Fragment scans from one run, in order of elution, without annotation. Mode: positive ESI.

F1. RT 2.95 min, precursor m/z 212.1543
mz <- c(70.069, 77.040, 86.099, 91.057, 95.053, 98.064, 105.038, 105.073, 106.042, 107.051, 110.064, 114.096, 120.059, 122.042, 122.086, 123.047, 127.090, 133.071, 135.052, 137.064, 138.133, 149.065, 150.069, 151.074, 154.079, 155.160, 167.076, 180.079, 183.154, 185.081, 195.099, 209.135)
intensity <- c(18, 7, 4, 3, 10, 15, 100, 2, 6, 2, 5, 10, 3, 3, 2, 2, 3, 2, 2, 2, 13, 47, 9, 4, 13, 4, 7, 2, 7, 2, 13, 2)

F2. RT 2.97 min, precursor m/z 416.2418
mz <- c(81.074, 84.084, 89.063, 99.049, 101.026, 102.095, 115.043, 123.121, 124.124, 133.092, 145.055, 159.071, 160.073, 162.082, 176.099, 202.115, 203.119, 216.130, 217.134, 228.132, 233.088, 242.148, 416.241)
intensity <- c(7, 5, 4, 7, 3, 11, 13, 39, 4, 3, 29, 34, 2, 5, 3, 100, 11, 95, 9, 9, 2, 7, 23)

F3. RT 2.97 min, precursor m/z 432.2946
mz <- c(87.047, 89.064, 90.068, 123.048, 131.076, 133.091, 134.094, 149.066, 151.043, 175.103, 177.119, 178.122, 221.145, 231.059, 239.155, 265.173, 283.190, 303.101, 327.213, 371.241, 415.268, 416.271)
intensity <- c(2, 69, 2, 2, 3, 100, 10, 5, 3, 2, 32, 3, 6, 2, 2, 3, 3, 5, 3, 5, 14, 3)

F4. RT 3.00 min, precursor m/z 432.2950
mz <- c(89.063, 90.067, 107.076, 131.076, 133.091, 134.095, 177.119, 221.145, 231.060, 249.073, 275.089, 303.096, 327.215, 371.240, 415.268, 416.271)
intensity <- c(100, 4, 2, 2, 80, 6, 30, 3, 4, 6, 2, 3, 3, 3, 14, 2)

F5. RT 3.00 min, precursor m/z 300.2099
mz <- c(81.074, 84.085, 95.054, 95.089, 99.047, 101.027, 102.095, 103.097, 105.039, 115.043, 123.122, 124.125, 128.112, 139.058, 145.055, 146.058, 159.072, 163.032, 184.177, 193.146, 195.039, 202.115, 203.118, 204.118, 213.050, 216.131, 217.135, 228.132, 231.062, 238.191, 242.148, 249.073, 256.200, 284.194)
intensity <- c(19, 13, 3, 7, 13, 4, 83, 4, 4, 15, 51, 3, 9, 2, 49, 4, 23, 2, 3, 18, 3, 100, 9, 2, 11, 33, 3, 6, 23, 4, 3, 14, 12, 3)

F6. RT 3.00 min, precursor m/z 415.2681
mz <- c(81.073, 84.084, 89.063, 99.048, 102.095, 105.037, 115.042, 123.122, 124.126, 133.090, 134.097, 145.055, 159.072, 162.084, 177.117, 202.114, 203.119, 207.108, 215.101, 216.131, 217.134, 228.131, 231.061, 232.068, 233.082, 239.134, 240.136, 241.083, 241.114, 242.147, 247.034, 249.074, 259.095, 261.118, 355.145, 413.232)
intensity <- c(4, 7, 28, 10, 6, 4, 7, 19, 4, 14, 3, 30, 26, 4, 4, 100, 10, 4, 4, 59, 4, 6, 8, 3, 7, 51, 5, 4, 4, 4, 4, 11, 5, 4, 5, 5)

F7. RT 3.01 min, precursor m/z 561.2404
mz <- c(213.052, 231.062, 232.065, 249.073, 250.077, 267.083, 277.080, 337.115, 338.116, 387.146, 388.149, 389.155, 405.159)
intensity <- c(10, 46, 3, 86, 8, 2, 2, 15, 3, 100, 17, 4, 5)

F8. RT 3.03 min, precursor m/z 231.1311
mz <- c(91.058, 93.074, 99.048, 105.038, 110.101, 121.034, 123.087, 128.110, 150.069, 153.026, 156.180, 164.149, 166.166, 169.026, 175.035, 183.038, 184.177, 185.179, 193.049, 213.052, 215.030)
intensity <- c(6, 5, 6, 6, 5, 5, 5, 5, 10, 6, 5, 5, 30, 5, 5, 5, 100, 15, 7, 11, 8)

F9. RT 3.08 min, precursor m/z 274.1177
mz <- c(79.057, 93.074, 95.055, 95.089, 99.047, 103.058, 104.064, 105.045, 105.074, 107.053, 111.039, 121.069, 126.060, 127.066, 131.054, 131.087, 132.057, 133.107, 135.085, 135.121, 145.105, 149.025, 149.068, 153.097, 165.099, 173.098, 181.091, 209.123, 215.035, 215.138, 217.084, 219.108, 228.108, 228.203, 235.088, 274.117)
intensity <- c(20, 5, 4, 4, 6, 90, 5, 5, 8, 45, 4, 3, 100, 6, 25, 3, 7, 3, 6, 3, 3, 4, 5, 5, 3, 4, 9, 3, 5, 4, 6, 6, 6, 4, 4, 29)

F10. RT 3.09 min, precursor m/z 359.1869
mz <- c(95.054, 105.038, 106.042, 116.076, 120.083, 121.070, 135.086, 149.066, 151.087, 161.067, 163.081, 164.086, 173.025, 181.060, 197.018, 197.058, 199.073, 207.105, 211.080, 215.067, 217.082, 218.086, 223.072, 227.110, 233.078, 234.084, 235.094, 236.099, 249.054, 285.113)
intensity <- c(3, 70, 9, 3, 3, 3, 4, 4, 3, 4, 100, 10, 3, 5, 3, 6, 14, 3, 3, 12, 67, 9, 3, 3, 27, 4, 76, 9, 3, 3)

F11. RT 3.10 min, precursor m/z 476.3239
mz <- c(87.048, 89.064, 90.068, 107.075, 131.075, 133.091, 134.095, 171.085, 175.103, 177.119, 178.122, 216.132, 221.147, 229.163, 233.088, 265.150, 265.172, 267.167, 327.214, 415.270, 459.295, 460.298)
intensity <- c(7, 79, 5, 2, 3, 100, 9, 2, 3, 35, 3, 3, 7, 5, 2, 3, 2, 6, 3, 4, 17, 3)

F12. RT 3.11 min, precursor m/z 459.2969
mz <- c(87.049, 89.064, 90.067, 131.077, 133.092, 134.094, 149.065, 175.103, 177.120, 178.123, 181.059, 229.085, 233.094, 246.139, 249.072, 249.118, 251.133, 253.155, 257.140, 261.122, 267.171, 299.108)
intensity <- c(6, 85, 5, 3, 100, 10, 2, 3, 17, 3, 3, 3, 6, 4, 3, 6, 3, 3, 3, 4, 4, 4)

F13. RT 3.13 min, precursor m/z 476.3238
mz <- c(87.047, 89.064, 90.067, 103.043, 123.122, 133.091, 134.097, 149.064, 159.073, 171.083, 175.103, 177.118, 178.123, 181.057, 199.095, 203.064, 216.132, 221.147, 229.163, 233.087, 234.088, 237.106, 239.169, 247.099, 259.099, 260.122, 261.119, 265.149, 266.151, 267.165, 268.172, 281.148, 415.269, 459.296, 460.310, 474.259)
intensity <- c(6, 100, 8, 6, 8, 82, 9, 4, 5, 5, 6, 19, 4, 7, 3, 7, 13, 3, 8, 16, 3, 4, 3, 3, 3, 21, 8, 12, 3, 20, 5, 3, 3, 13, 3, 3)

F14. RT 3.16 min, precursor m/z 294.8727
mz <- c(81.073, 84.084, 93.072, 95.090, 99.048, 100.050, 101.028, 102.096, 105.039, 115.043, 123.122, 124.124, 126.057, 128.112, 143.099, 145.055, 146.060, 149.067, 151.046, 156.106, 159.073, 160.997, 179.011, 181.056, 184.102, 197.018, 202.115, 203.119, 215.029, 216.131, 217.133, 228.131, 242.149, 245.157, 250.197, 284.196)
intensity <- c(30, 20, 3, 7, 21, 5, 9, 100, 4, 14, 58, 5, 4, 8, 10, 70, 5, 5, 8, 4, 26, 5, 5, 7, 4, 4, 99, 8, 7, 31, 6, 10, 4, 5, 4, 6)

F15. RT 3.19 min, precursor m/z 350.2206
mz <- c(81.074, 84.085, 93.038, 95.088, 99.048, 102.096, 115.044, 115.074, 123.122, 124.123, 125.062, 126.062, 128.113, 140.149, 143.100, 144.104, 145.055, 146.059, 153.062, 156.109, 159.072, 160.074, 176.098, 184.142, 202.115, 203.120, 215.030, 216.131, 217.135, 227.147, 228.132, 242.148, 245.159, 246.163, 250.165, 324.229)
intensity <- c(13, 11, 4, 4, 16, 12, 18, 4, 38, 4, 3, 3, 3, 3, 98, 3, 41, 4, 7, 11, 31, 3, 3, 4, 100, 11, 3, 45, 9, 10, 9, 5, 13, 3, 12, 10)

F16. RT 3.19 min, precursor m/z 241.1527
mz <- c(79.057, 81.074, 82.057, 95.053, 95.091, 96.074, 99.047, 105.039, 105.076, 106.043, 107.090, 109.069, 111.046, 119.088, 120.085, 121.104, 123.049, 123.084, 125.077, 125.112, 126.114, 133.107, 137.065, 137.103, 147.085, 151.118, 154.079, 161.101, 163.083, 165.099, 179.007, 179.114, 183.071, 197.022, 215.030, 239.185)
intensity <- c(5, 5, 5, 12, 7, 6, 12, 40, 6, 5, 5, 8, 5, 11, 11, 7, 13, 7, 6, 100, 5, 9, 5, 5, 9, 12, 6, 9, 7, 7, 6, 10, 10, 11, 24, 86)

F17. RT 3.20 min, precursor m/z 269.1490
mz <- c(81.071, 91.057, 95.090, 105.037, 107.092, 111.087, 121.068, 123.084, 125.065, 131.091, 135.086, 137.064, 141.095, 145.025, 145.105, 147.084, 149.031, 149.100, 159.089, 161.071, 163.034, 163.123, 173.106, 181.047, 183.080, 189.047, 197.021, 207.062, 215.030, 217.084, 227.115, 233.079, 249.127, 251.090, 267.132, 267.167)
intensity <- c(6, 5, 14, 5, 4, 4, 5, 13, 4, 6, 5, 5, 6, 4, 9, 5, 4, 5, 5, 14, 9, 4, 5, 13, 5, 8, 5, 19, 8, 4, 8, 10, 8, 17, 7, 100)

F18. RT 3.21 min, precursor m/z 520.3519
mz <- c(87.048, 89.064, 90.067, 133.091, 134.095, 175.104, 177.119, 178.123, 221.147, 265.177, 281.148, 283.184, 337.118, 459.297, 503.325, 504.329, 520.350)
intensity <- c(5, 74, 4, 100, 6, 3, 40, 3, 6, 2, 2, 2, 3, 3, 15, 5, 2)

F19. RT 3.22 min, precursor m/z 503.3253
mz <- c(87.048, 89.064, 90.066, 123.054, 133.091, 134.096, 137.065, 177.026, 177.118, 178.123, 179.008, 215.029, 216.133, 221.147, 225.119, 233.085, 251.133, 261.120, 262.122, 263.144, 265.119, 265.151, 267.133, 267.171, 276.104, 277.083, 285.075, 291.129, 295.121, 295.159, 324.160, 337.119, 459.294)
intensity <- c(9, 100, 4, 3, 92, 9, 2, 6, 18, 2, 2, 4, 5, 5, 2, 5, 6, 12, 5, 2, 5, 13, 4, 8, 2, 5, 3, 11, 2, 5, 2, 3, 2)

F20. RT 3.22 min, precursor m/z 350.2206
mz <- c(81.074, 84.085, 95.088, 99.048, 101.023, 102.096, 105.039, 111.049, 115.046, 123.121, 124.128, 125.065, 133.106, 137.068, 143.101, 145.055, 146.059, 151.046, 153.061, 156.110, 159.073, 160.075, 179.007, 179.078, 202.116, 203.117, 206.125, 207.054, 207.075, 209.127, 216.131, 228.133, 243.157, 305.151, 324.231, 348.222)
intensity <- c(10, 7, 6, 11, 4, 12, 7, 5, 5, 32, 4, 4, 4, 4, 17, 51, 6, 25, 7, 5, 19, 4, 4, 11, 100, 12, 6, 4, 13, 5, 26, 8, 4, 5, 5, 6)

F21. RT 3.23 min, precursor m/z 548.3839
mz <- c(89.061, 133.091, 149.067, 177.118, 181.056, 233.088, 249.123, 251.135, 258.092, 265.155, 267.168, 283.167, 291.131, 293.144, 307.164, 323.161, 337.118, 338.121, 339.124, 365.153, 548.385)
intensity <- c(4, 10, 2, 4, 4, 17, 2, 2, 2, 4, 3, 3, 3, 3, 7, 7, 100, 19, 5, 4, 3)

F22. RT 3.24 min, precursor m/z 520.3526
mz <- c(87.047, 89.064, 90.069, 103.044, 107.073, 123.050, 131.077, 133.091, 134.096, 177.119, 181.059, 219.109, 221.147, 233.087, 251.132, 261.130, 265.115, 265.150, 267.168, 275.091, 277.111, 281.146, 283.159, 291.137, 293.148, 295.165, 307.161, 308.167, 323.158, 337.118, 341.143, 503.326, 504.329, 517.245, 518.224, 520.350)
intensity <- c(5, 67, 3, 6, 3, 3, 6, 100, 5, 31, 4, 6, 5, 4, 4, 3, 9, 8, 4, 4, 5, 6, 4, 6, 4, 6, 13, 3, 3, 15, 3, 11, 4, 3, 3, 4)

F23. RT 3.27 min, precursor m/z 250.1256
mz <- c(115.059, 116.067, 128.067, 129.076, 130.080, 131.055, 131.091, 141.076, 142.083, 143.091, 144.063, 145.070, 146.079, 155.067, 156.065, 157.072, 158.078, 159.087, 160.059, 161.065, 161.103, 169.078, 170.080, 171.051, 171.087, 172.059, 173.066, 174.074, 175.082, 187.082, 188.089, 189.063, 189.099, 203.079, 204.086, 205.093)
intensity <- c(27, 19, 41, 77, 14, 13, 42, 51, 32, 14, 49, 31, 20, 16, 13, 48, 25, 100, 13, 25, 21, 15, 41, 13, 30, 13, 23, 13, 19, 45, 12, 29, 18, 50, 50, 12)

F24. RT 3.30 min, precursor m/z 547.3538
mz <- c(87.048, 89.064, 90.069, 131.077, 133.092, 134.095, 175.105, 177.120, 178.121, 181.057, 219.109, 221.148, 233.088, 249.122, 267.165, 285.141, 291.135, 307.127, 307.166, 337.118, 338.121, 545.224)
intensity <- c(6, 92, 3, 4, 100, 10, 4, 33, 3, 5, 2, 7, 9, 4, 3, 3, 3, 4, 7, 70, 13, 11)

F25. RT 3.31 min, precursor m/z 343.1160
mz <- c(81.073, 91.061, 93.074, 95.054, 97.034, 99.047, 105.038, 106.042, 107.051, 109.070, 115.045, 123.051, 123.123, 125.067, 130.128, 137.065, 140.052, 153.061, 155.077, 161.069, 163.083, 164.083, 171.073, 173.092, 181.057, 182.059, 219.110, 245.083, 247.095, 249.124, 279.186, 341.208)
intensity <- c(3, 4, 2, 3, 2, 3, 79, 7, 3, 2, 4, 3, 4, 3, 14, 4, 14, 8, 2, 2, 80, 8, 3, 3, 100, 11, 2, 2, 2, 3, 2, 6)

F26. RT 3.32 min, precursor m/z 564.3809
mz <- c(87.049, 89.064, 90.068, 103.044, 107.077, 117.096, 131.076, 133.091, 134.095, 177.119, 178.124, 219.127, 221.147, 233.089, 245.082, 249.122, 263.092, 265.151, 265.174, 267.167, 279.131, 283.168, 287.123, 301.110, 307.168, 319.118, 320.122, 321.138, 323.160, 337.119, 338.123, 365.151, 503.323, 547.354, 548.358, 564.380)
intensity <- c(9, 64, 4, 3, 3, 3, 5, 100, 6, 30, 2, 3, 8, 2, 4, 10, 9, 3, 4, 6, 2, 4, 2, 7, 6, 15, 4, 3, 5, 14, 4, 6, 2, 14, 6, 4)

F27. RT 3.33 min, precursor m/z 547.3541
mz <- c(89.064, 105.039, 116.076, 133.092, 151.047, 177.118, 181.059, 193.089, 233.087, 234.091, 245.081, 246.083, 249.119, 261.053, 263.093, 264.095, 265.114, 265.154, 267.166, 281.100, 283.167, 285.142, 287.121, 301.106, 302.111, 305.146, 307.161, 308.169, 317.089, 319.118, 320.121, 337.117, 338.121, 339.125, 545.217, 545.285)
intensity <- c(29, 3, 3, 28, 7, 12, 8, 4, 19, 3, 5, 4, 5, 3, 12, 3, 3, 4, 38, 3, 4, 15, 9, 19, 3, 3, 24, 3, 3, 52, 10, 100, 15, 4, 10, 16)

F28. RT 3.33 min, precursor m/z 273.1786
mz <- c(95.054, 95.092, 98.980, 105.039, 105.075, 107.055, 109.107, 119.090, 120.086, 123.088, 134.095, 139.065, 141.096, 151.077, 151.118, 155.089, 160.083, 175.074, 208.130, 210.192, 219.101, 229.088, 246.081, 263.090, 273.179)
intensity <- c(7, 5, 6, 11, 5, 5, 6, 5, 4, 9, 4, 4, 5, 10, 6, 6, 7, 6, 6, 4, 4, 4, 4, 4, 100)

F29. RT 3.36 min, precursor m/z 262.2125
mz <- c(81.073, 93.074, 95.053, 95.089, 97.070, 99.049, 99.085, 105.038, 105.075, 107.091, 109.071, 109.106, 111.085, 121.106, 123.086, 123.120, 124.088, 125.100, 127.115, 131.091, 133.107, 135.088, 137.098, 139.118, 141.099, 149.105, 149.140, 151.119, 152.123, 167.151, 169.128, 173.139, 191.151, 197.020, 209.161, 215.031)
intensity <- c(9, 16, 12, 26, 20, 10, 14, 42, 11, 16, 8, 75, 8, 17, 69, 14, 12, 13, 16, 11, 34, 14, 9, 8, 15, 12, 28, 100, 8, 12, 19, 14, 35, 16, 51, 28)

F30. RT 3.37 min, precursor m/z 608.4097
mz <- c(87.048, 89.064, 90.067, 107.075, 131.076, 133.092, 134.095, 175.104, 177.120, 178.123, 221.148, 265.176, 267.168, 268.173, 309.204, 353.234, 365.151, 547.354, 591.384, 592.384, 608.411)
intensity <- c(5, 53, 2, 3, 5, 100, 7, 6, 45, 4, 9, 4, 23, 3, 4, 2, 5, 2, 23, 6, 8)

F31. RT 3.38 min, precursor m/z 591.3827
mz <- c(87.049, 89.064, 90.067, 107.073, 117.097, 131.075, 133.092, 134.096, 149.065, 175.105, 177.120, 178.124, 221.146, 267.168, 275.101, 315.169, 337.117, 343.162, 349.173, 351.192)
intensity <- c(7, 68, 3, 2, 3, 5, 100, 6, 2, 5, 36, 3, 6, 8, 5, 2, 5, 2, 2, 3)

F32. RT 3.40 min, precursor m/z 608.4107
mz <- c(87.048, 89.064, 131.077, 133.092, 134.095, 175.103, 177.120, 178.122, 221.149, 265.177, 267.168, 268.172, 269.173, 301.146, 363.157, 365.154, 366.154, 367.188, 367.222, 591.383, 592.388, 608.414)
intensity <- c(4, 44, 3, 70, 5, 4, 27, 2, 5, 2, 100, 13, 2, 3, 3, 12, 3, 3, 2, 13, 3, 4)

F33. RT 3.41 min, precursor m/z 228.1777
mz <- c(71.053, 79.059, 81.074, 85.070, 91.059, 93.074, 95.055, 95.090, 97.070, 99.049, 105.039, 105.075, 107.090, 109.070, 109.107, 110.110, 111.086, 117.076, 119.090, 121.107, 123.086, 123.123, 124.089, 125.101, 131.092, 133.107, 135.087, 137.102, 149.067, 149.139, 151.119, 152.122, 169.130, 173.142, 191.151, 209.162)
intensity <- c(18, 14, 13, 9, 20, 23, 18, 38, 32, 17, 16, 24, 40, 18, 100, 12, 15, 9, 16, 19, 71, 14, 11, 26, 17, 55, 20, 14, 15, 26, 84, 12, 9, 14, 10, 13)

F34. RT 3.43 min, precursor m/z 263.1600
mz <- c(69.074, 79.058, 81.074, 83.090, 91.059, 93.074, 97.070, 97.106, 98.109, 99.049, 101.065, 101.100, 105.075, 107.091, 108.094, 109.067, 109.105, 111.084, 117.075, 119.065, 123.086, 125.102, 126.105, 133.108, 135.086, 143.113, 151.119, 153.098, 171.108, 189.121, 190.125, 191.152, 209.163, 210.167, 227.137, 245.149)
intensity <- c(4, 12, 20, 40, 3, 6, 3, 86, 6, 6, 3, 4, 4, 39, 4, 3, 5, 6, 5, 3, 10, 100, 6, 6, 17, 6, 7, 9, 22, 36, 4, 3, 7, 3, 28, 9)

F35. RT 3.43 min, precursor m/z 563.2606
mz <- c(227.068, 245.080, 247.104, 263.091, 264.095, 267.167, 301.109, 302.112, 317.082, 319.120, 320.123, 321.126, 337.122, 563.261)
intensity <- c(4, 12, 3, 23, 2, 3, 36, 4, 2, 100, 13, 3, 2, 7)

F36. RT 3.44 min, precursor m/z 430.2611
mz <- c(81.074, 84.083, 99.048, 102.096, 115.044, 123.123, 124.126, 159.072, 160.077, 176.098, 181.057, 216.132, 217.136, 227.070, 233.087, 242.148, 245.081, 263.089, 301.111, 319.118, 430.262)
intensity <- c(4, 2, 4, 5, 11, 16, 2, 32, 2, 3, 2, 100, 8, 2, 2, 10, 4, 5, 3, 9, 11)

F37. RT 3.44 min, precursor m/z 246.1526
mz <- c(69.074, 79.059, 81.073, 83.053, 83.089, 91.059, 93.074, 95.044, 95.091, 97.106, 98.108, 99.050, 101.100, 105.074, 107.090, 108.093, 109.069, 109.106, 117.075, 123.086, 125.064, 125.102, 126.103, 135.086, 153.097, 171.040, 171.109, 189.120, 215.029, 227.138)
intensity <- c(6, 32, 29, 14, 37, 12, 7, 5, 8, 93, 11, 5, 6, 16, 46, 8, 7, 8, 11, 9, 6, 100, 9, 22, 18, 6, 12, 30, 5, 24)

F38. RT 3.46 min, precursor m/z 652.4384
mz <- c(87.049, 89.064, 90.068, 107.076, 131.077, 133.092, 134.095, 175.105, 177.120, 178.123, 219.131, 221.148, 265.177, 309.204, 337.120, 338.122, 353.230, 591.383, 635.412, 636.413, 652.440)
intensity <- c(6, 54, 3, 2, 5, 100, 7, 7, 43, 4, 2, 9, 5, 3, 48, 10, 3, 2, 23, 8, 12)

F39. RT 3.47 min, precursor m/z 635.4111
mz <- c(87.049, 89.064, 107.076, 131.077, 133.092, 134.095, 175.106, 177.120, 181.058, 221.146, 265.180, 291.134, 295.169, 301.141, 307.162, 319.123, 319.167, 321.146, 322.149, 323.159, 324.155, 337.119, 337.182, 351.190, 353.203, 365.151, 367.223, 369.237, 635.406)
intensity <- c(5, 44, 2, 5, 100, 7, 4, 28, 3, 6, 3, 10, 3, 2, 3, 4, 3, 23, 4, 8, 2, 12, 2, 5, 2, 7, 3, 2, 4)

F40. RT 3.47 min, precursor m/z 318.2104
mz <- c(73.033, 89.064, 98.982, 99.049, 105.038, 106.042, 107.054, 107.092, 133.070, 133.093, 137.102, 139.045, 149.066, 149.104, 150.070, 151.071, 163.122, 167.041, 167.076, 168.083, 175.120, 181.054, 183.112, 193.093, 204.061, 205.091, 211.078, 216.062, 221.121, 231.087, 237.125, 240.093, 245.080, 247.096, 252.206, 270.213)
intensity <- c(8, 13, 5, 11, 42, 29, 8, 4, 5, 4, 5, 4, 100, 4, 74, 7, 5, 17, 16, 4, 5, 7, 10, 15, 4, 4, 4, 4, 4, 4, 4, 11, 5, 9, 6, 5)

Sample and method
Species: Homo sapiens
MS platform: maXis
Preparation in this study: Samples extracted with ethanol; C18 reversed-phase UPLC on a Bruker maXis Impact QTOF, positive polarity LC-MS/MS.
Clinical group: healthy late preterm infant
Material: oral cavity swab
Method: C18 RP-UPLC maXis Impact positive mode
Accession: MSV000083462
